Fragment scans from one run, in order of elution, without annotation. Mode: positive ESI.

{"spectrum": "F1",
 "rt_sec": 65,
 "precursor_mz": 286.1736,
 "ms2": [[153.040, 100], [215.135, 16], [154.026, 14], [175.118, 10], [129.100, 10], [136.012, 9], [120.082, 8], [130.093, 7], [166.059, 6], [141.064, 6]]}

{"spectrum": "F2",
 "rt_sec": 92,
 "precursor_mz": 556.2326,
 "ms2": [[110.071, 100], [310.112, 28], [195.084, 28], [425.139, 25], [136.073, 14], [248.112, 13], [167.094, 12], [188.111, 9], [333.101, 9], [238.120, 9]]}

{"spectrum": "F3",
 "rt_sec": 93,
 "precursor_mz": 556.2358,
 "ms2": [[110.072, 100], [195.086, 32], [310.114, 17], [167.094, 14], [556.239, 13], [425.143, 12], [194.101, 12], [156.078, 12], [168.099, 10], [159.077, 9]]}

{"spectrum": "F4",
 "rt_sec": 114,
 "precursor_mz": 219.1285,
 "ms2": [[110.072, 100], [156.076, 46], [86.099, 13], [95.062, 10], [120.082, 7], [93.041, 7], [111.076, 7], [157.084, 6], [157.137, 6], [162.095, 5]]}

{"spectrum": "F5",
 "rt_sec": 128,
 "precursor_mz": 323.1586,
 "ms2": [[102.092, 100], [204.063, 19], [161.044, 12], [162.053, 12], [176.072, 11], [178.057, 10], [160.034, 10], [136.073, 9], [140.085, 9], [144.062, 8]]}

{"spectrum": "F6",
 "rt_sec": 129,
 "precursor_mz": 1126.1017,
 "ms2": [[205.096, 100], [188.069, 79], [922.003, 16], [206.102, 12], [189.072, 10], [146.058, 5]]}

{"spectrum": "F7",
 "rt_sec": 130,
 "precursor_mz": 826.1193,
 "ms2": [[622.026, 100], [188.069, 50], [205.095, 25], [623.028, 13], [189.074, 6]]}

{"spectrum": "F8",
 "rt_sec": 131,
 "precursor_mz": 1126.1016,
 "ms2": [[205.095, 100], [188.069, 64], [922.014, 16], [189.073, 15], [206.098, 11]]}

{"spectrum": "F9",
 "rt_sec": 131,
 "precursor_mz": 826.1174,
 "ms2": [[622.023, 100], [188.068, 57], [205.094, 30], [623.024, 13], [189.073, 8]]}

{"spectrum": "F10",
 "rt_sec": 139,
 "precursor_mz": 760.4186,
 "ms2": [[760.420, 100], [388.252, 14], [329.141, 13], [373.170, 12], [258.108, 12], [501.225, 12], [226.116, 10], [201.085, 10], [242.150, 9], [389.259, 8]]}

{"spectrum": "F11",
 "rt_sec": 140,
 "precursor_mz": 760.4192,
 "ms2": [[760.419, 100], [329.145, 14], [201.088, 12], [388.252, 11], [226.117, 11], [501.225, 9], [373.168, 8], [240.094, 8], [517.294, 8], [371.225, 7]]}

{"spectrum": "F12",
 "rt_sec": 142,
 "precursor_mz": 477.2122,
 "ms2": [[175.118, 100], [477.210, 73], [269.121, 40], [146.061, 35], [172.072, 31], [158.093, 30], [188.068, 27], [201.123, 27], [102.056, 26], [174.059, 24]]}

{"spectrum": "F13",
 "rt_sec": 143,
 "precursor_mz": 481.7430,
 "ms2": [[319.158, 100], [217.081, 65], [418.227, 52], [147.114, 45], [202.118, 29], [140.072, 27], [479.207, 22], [262.141, 21], [428.174, 21], [129.102, 18]]}

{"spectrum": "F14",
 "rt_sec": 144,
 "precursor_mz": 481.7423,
 "ms2": [[319.158, 100], [418.227, 54], [217.081, 43], [185.093, 32], [130.084, 32], [262.139, 31], [147.111, 29], [129.100, 28], [472.738, 21], [189.086, 20]]}

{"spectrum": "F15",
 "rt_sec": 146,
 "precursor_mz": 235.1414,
 "ms2": [[110.072, 100], [178.133, 25], [223.154, 14], [166.062, 9], [93.045, 8], [220.107, 6], [176.117, 5], [164.117, 5], [111.074, 5], [95.060, 5]]}

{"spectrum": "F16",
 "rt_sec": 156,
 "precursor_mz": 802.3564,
 "ms2": [[802.359, 100], [454.228, 84], [326.169, 63], [213.086, 62], [477.187, 48], [459.184, 43], [669.322, 35], [568.274, 35], [327.133, 33], [243.105, 30]]}

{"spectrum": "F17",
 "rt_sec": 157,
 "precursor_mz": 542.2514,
 "ms2": [[223.106, 100], [251.101, 43], [136.075, 30], [224.111, 14], [252.103, 10], [234.144, 8], [348.116, 7], [342.128, 7], [433.237, 7], [362.203, 6]]}

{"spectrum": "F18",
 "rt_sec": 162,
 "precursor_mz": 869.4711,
 "ms2": [[869.472, 100], [626.312, 15], [325.189, 14], [245.188, 12], [358.207, 11], [569.346, 9], [396.221, 7], [639.379, 7], [568.337, 6], [244.163, 6]]}

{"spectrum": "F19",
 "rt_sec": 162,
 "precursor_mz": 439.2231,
 "ms2": [[215.138, 100], [110.072, 60], [143.118, 56], [267.107, 39], [354.171, 39], [356.144, 34], [396.148, 29], [227.102, 27], [424.144, 25], [171.113, 25]]}

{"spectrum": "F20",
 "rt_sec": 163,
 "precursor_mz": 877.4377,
 "ms2": [[877.434, 100], [663.304, 35], [227.101, 14], [874.412, 14], [707.332, 13], [245.118, 12], [300.148, 12], [366.128, 12], [875.489, 12], [228.135, 12]]}

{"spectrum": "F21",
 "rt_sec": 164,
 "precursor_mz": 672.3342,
 "ms2": [[170.091, 100], [672.332, 70], [299.135, 51], [509.270, 29], [281.122, 22], [233.126, 20], [261.123, 20], [124.087, 17], [503.246, 14], [340.182, 11]]}

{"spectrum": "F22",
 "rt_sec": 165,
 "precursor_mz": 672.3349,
 "ms2": [[170.091, 100], [672.333, 74], [299.132, 54], [281.121, 36], [261.124, 26], [357.177, 25], [286.139, 24], [371.192, 22], [509.272, 22], [258.105, 17]]}

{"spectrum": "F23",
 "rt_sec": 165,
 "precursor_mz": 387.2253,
 "ms2": [[217.116, 100], [201.122, 73], [110.072, 60], [129.102, 56], [183.112, 47], [147.114, 46], [86.098, 36], [171.113, 36], [143.117, 35], [175.119, 34]]}

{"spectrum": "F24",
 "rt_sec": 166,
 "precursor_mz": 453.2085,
 "ms2": [[177.101, 100], [120.081, 52], [205.096, 44], [343.208, 31], [255.143, 28], [175.117, 14], [178.104, 13], [272.169, 11], [121.085, 8], [191.117, 7]]}

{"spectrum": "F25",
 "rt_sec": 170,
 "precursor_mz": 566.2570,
 "ms2": [[215.138, 100], [356.191, 49], [257.124, 37], [328.197, 32], [233.095, 14], [205.100, 11], [489.267, 10], [160.080, 10], [201.086, 9], [215.085, 9]]}

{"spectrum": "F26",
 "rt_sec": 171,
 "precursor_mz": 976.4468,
 "ms2": [[976.443, 100], [570.319, 14], [974.455, 12], [215.143, 11], [244.127, 9], [458.228, 9], [511.241, 9], [810.363, 9], [973.458, 9], [415.125, 8]]}

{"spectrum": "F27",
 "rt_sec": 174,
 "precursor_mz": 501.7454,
 "ms2": [[245.075, 100], [217.081, 65], [416.260, 15], [246.080, 11], [181.060, 10], [232.137, 10], [344.143, 9], [199.070, 9], [218.084, 8], [345.223, 6]]}

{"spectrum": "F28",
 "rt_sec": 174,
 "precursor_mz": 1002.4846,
 "ms2": [[1002.487, 100], [999.496, 4], [1000.441, 3], [537.236, 3], [621.279, 3], [1000.514, 3], [325.110, 3], [765.391, 3], [366.141, 3], [817.381, 3]]}

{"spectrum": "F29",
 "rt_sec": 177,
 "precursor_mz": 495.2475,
 "ms2": [[242.149, 100], [243.132, 95], [260.158, 83], [230.112, 67], [215.139, 63], [197.127, 63], [173.127, 59], [136.076, 50], [156.077, 44], [215.085, 44]]}

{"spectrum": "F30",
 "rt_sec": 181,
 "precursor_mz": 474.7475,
 "ms2": [[243.133, 100], [216.098, 91], [188.102, 86], [215.137, 79], [244.093, 57], [233.148, 53], [198.087, 53], [175.116, 49], [212.100, 48], [129.102, 45]]}

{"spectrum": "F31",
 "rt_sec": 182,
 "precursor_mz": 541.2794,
 "ms2": [[187.143, 100], [215.138, 24], [188.146, 13], [275.170, 8], [136.075, 6], [480.170, 5], [258.142, 4]]}

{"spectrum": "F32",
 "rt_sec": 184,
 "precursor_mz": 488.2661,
 "ms2": [[215.137, 100], [243.132, 92], [129.102, 71], [242.113, 65], [215.105, 61], [229.116, 52], [260.123, 51], [171.114, 47], [216.138, 46], [228.135, 44]]}

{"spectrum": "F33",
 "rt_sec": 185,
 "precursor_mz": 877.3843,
 "ms2": [[877.384, 100], [530.236, 43], [874.467, 24], [875.465, 23], [531.239, 14], [156.076, 12], [284.197, 10], [677.302, 9], [212.103, 9], [875.407, 9]]}

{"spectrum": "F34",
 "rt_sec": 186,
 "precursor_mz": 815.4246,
 "ms2": [[815.420, 100], [357.178, 100], [371.192, 77], [541.299, 72], [470.263, 71], [303.101, 56], [286.140, 49], [726.381, 48], [442.250, 48], [655.338, 47]]}

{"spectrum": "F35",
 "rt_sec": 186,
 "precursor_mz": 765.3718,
 "ms2": [[765.372, 100], [229.155, 16], [763.339, 13], [365.191, 12], [762.356, 9], [622.296, 9], [762.415, 8], [217.116, 8], [337.193, 7], [577.254, 7]]}

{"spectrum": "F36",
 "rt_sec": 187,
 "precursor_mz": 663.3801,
 "ms2": [[663.382, 100], [230.076, 53], [343.158, 29], [245.112, 23], [660.369, 19], [456.293, 19], [661.373, 13], [315.165, 11], [229.152, 10], [416.259, 10]]}

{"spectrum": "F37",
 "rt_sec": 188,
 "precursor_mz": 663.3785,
 "ms2": [[458.172, 100], [230.074, 93], [661.339, 86], [229.155, 78], [476.181, 72], [245.113, 65], [187.107, 53], [660.320, 45], [660.365, 45], [533.203, 41]]}

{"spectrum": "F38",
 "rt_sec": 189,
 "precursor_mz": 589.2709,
 "ms2": [[185.128, 100], [157.133, 95], [245.077, 18], [284.195, 17], [589.273, 13], [158.136, 13], [86.097, 11], [243.130, 10], [186.130, 9], [185.163, 8]]}

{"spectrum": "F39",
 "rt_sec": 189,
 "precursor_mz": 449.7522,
 "ms2": [[229.153, 100], [393.208, 91], [86.098, 86], [136.076, 84], [175.120, 82], [120.082, 79], [199.179, 76], [155.081, 56], [215.138, 52], [270.106, 49]]}

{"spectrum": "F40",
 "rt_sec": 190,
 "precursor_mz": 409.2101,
 "ms2": [[136.075, 100], [267.113, 45], [110.071, 30], [147.111, 28], [251.103, 27], [86.097, 24], [120.079, 24], [129.101, 24], [84.082, 21], [260.193, 20]]}

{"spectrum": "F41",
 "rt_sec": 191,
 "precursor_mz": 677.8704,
 "ms2": [[676.340, 100], [157.132, 76], [185.128, 74], [302.133, 68], [677.866, 63], [186.089, 57], [147.113, 57], [370.202, 52], [203.100, 48], [484.246, 45]]}

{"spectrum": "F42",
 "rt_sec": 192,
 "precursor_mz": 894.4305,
 "ms2": [[651.308, 100], [894.424, 83], [652.319, 29], [195.086, 25], [538.218, 22], [244.126, 19], [623.311, 13], [423.192, 10], [891.505, 10], [653.303, 10]]}

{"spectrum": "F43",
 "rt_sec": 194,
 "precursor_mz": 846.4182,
 "ms2": [[846.424, 100], [443.251, 72], [315.130, 71], [628.324, 69], [243.131, 57], [404.178, 53], [533.214, 53], [757.362, 51], [314.206, 50], [502.254, 47]]}

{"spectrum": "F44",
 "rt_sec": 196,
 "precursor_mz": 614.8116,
 "ms2": [[228.133, 100], [200.139, 70], [614.805, 59], [183.113, 51], [175.117, 47], [211.109, 45], [272.174, 40], [285.152, 38], [501.226, 38], [229.153, 35]]}

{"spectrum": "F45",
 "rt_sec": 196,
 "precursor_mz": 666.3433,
 "ms2": [[628.341, 100], [666.343, 77], [629.347, 48], [256.166, 37], [448.219, 36], [386.166, 33], [229.118, 25], [561.299, 24], [303.130, 23], [385.202, 19]]}

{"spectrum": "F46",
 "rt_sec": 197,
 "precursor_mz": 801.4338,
 "ms2": [[599.339, 100], [415.218, 61], [528.300, 61], [486.254, 55], [203.102, 44], [397.208, 41], [600.341, 37], [581.328, 37], [468.245, 24], [801.436, 23]]}

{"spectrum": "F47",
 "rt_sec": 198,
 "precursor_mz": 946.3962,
 "ms2": [[946.397, 100], [253.126, 17], [425.222, 8], [669.253, 6], [554.263, 6], [929.386, 5], [392.145, 5], [944.498, 5], [522.185, 4], [641.263, 4]]}

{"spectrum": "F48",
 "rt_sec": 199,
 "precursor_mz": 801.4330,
 "ms2": [[599.340, 100], [415.216, 88], [203.100, 80], [528.306, 76], [397.207, 69], [486.257, 54], [387.184, 48], [600.340, 43], [344.182, 43], [529.307, 42]]}

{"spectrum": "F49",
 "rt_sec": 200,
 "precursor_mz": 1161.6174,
 "ms2": [[1161.626, 100], [563.287, 7], [366.144, 5], [350.102, 4], [663.260, 3], [664.338, 2], [1159.553, 2], [634.323, 2], [661.332, 2], [612.362, 2]]}

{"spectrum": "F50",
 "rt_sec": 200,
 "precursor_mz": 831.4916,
 "ms2": [[831.491, 100], [275.069, 11], [350.100, 7], [529.259, 5], [431.213, 4], [829.432, 3], [544.295, 3], [175.118, 3], [530.270, 3], [229.152, 2]]}

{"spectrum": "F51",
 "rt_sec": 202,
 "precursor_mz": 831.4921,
 "ms2": [[831.494, 100], [828.425, 40], [829.427, 25], [241.080, 12], [529.259, 11], [215.142, 11], [245.113, 10], [310.172, 9], [359.178, 9], [175.114, 9]]}

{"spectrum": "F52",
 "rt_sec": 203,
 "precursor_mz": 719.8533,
 "ms2": [[628.340, 100], [719.851, 99], [361.182, 36], [629.342, 29], [648.301, 22], [630.289, 20], [315.164, 19], [201.121, 17], [398.199, 17], [710.845, 16]]}

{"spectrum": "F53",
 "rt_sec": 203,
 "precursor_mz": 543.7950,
 "ms2": [[229.153, 100], [276.132, 94], [120.080, 82], [136.075, 81], [458.224, 79], [229.116, 69], [215.137, 63], [165.102, 61], [342.201, 59], [295.167, 55]]}

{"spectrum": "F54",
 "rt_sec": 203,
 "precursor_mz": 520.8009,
 "ms2": [[272.160, 100], [155.082, 66], [127.087, 62], [249.128, 59], [274.101, 56], [244.129, 51], [136.075, 39], [201.121, 35], [226.153, 31], [469.277, 30]]}

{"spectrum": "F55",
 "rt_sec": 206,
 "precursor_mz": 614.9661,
 "ms2": [[215.138, 100], [217.137, 54], [613.355, 29], [399.219, 26], [415.182, 22], [169.135, 20], [486.220, 19], [270.179, 19], [245.131, 19], [344.143, 18]]}

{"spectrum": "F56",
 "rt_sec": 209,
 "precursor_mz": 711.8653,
 "ms2": [[229.153, 100], [230.156, 13], [185.165, 12], [213.159, 11], [711.867, 7], [328.184, 4]]}

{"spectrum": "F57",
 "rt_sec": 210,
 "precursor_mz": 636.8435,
 "ms2": [[636.843, 100], [263.138, 49], [621.309, 43], [204.133, 28], [585.292, 27], [470.225, 25], [230.077, 23], [323.160, 23], [555.279, 21], [317.215, 15]]}

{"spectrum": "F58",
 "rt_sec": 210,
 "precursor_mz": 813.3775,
 "ms2": [[813.379, 100], [300.153, 75], [294.142, 73], [147.075, 69], [514.226, 41], [351.160, 38], [368.160, 36], [667.303, 33], [350.132, 27], [120.082, 25]]}

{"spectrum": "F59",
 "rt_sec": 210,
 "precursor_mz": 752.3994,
 "ms2": [[752.400, 100], [219.133, 45], [348.176, 26], [230.112, 23], [545.257, 21], [644.329, 19], [643.339, 18], [699.881, 17], [700.380, 17], [743.393, 14]]}

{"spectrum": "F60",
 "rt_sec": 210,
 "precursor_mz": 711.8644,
 "ms2": [[229.154, 100], [213.157, 23], [486.254, 20], [217.118, 17], [710.340, 17], [185.164, 16], [598.354, 14], [230.153, 13], [580.342, 12], [215.138, 12]]}

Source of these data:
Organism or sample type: Mus musculus
Acquired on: maXis 4G
Extract: methanol-water (7:3)
Treatment: glycocholic acid gavage
Material: ileum
Dataset: Bile acids gavage experiment
Repository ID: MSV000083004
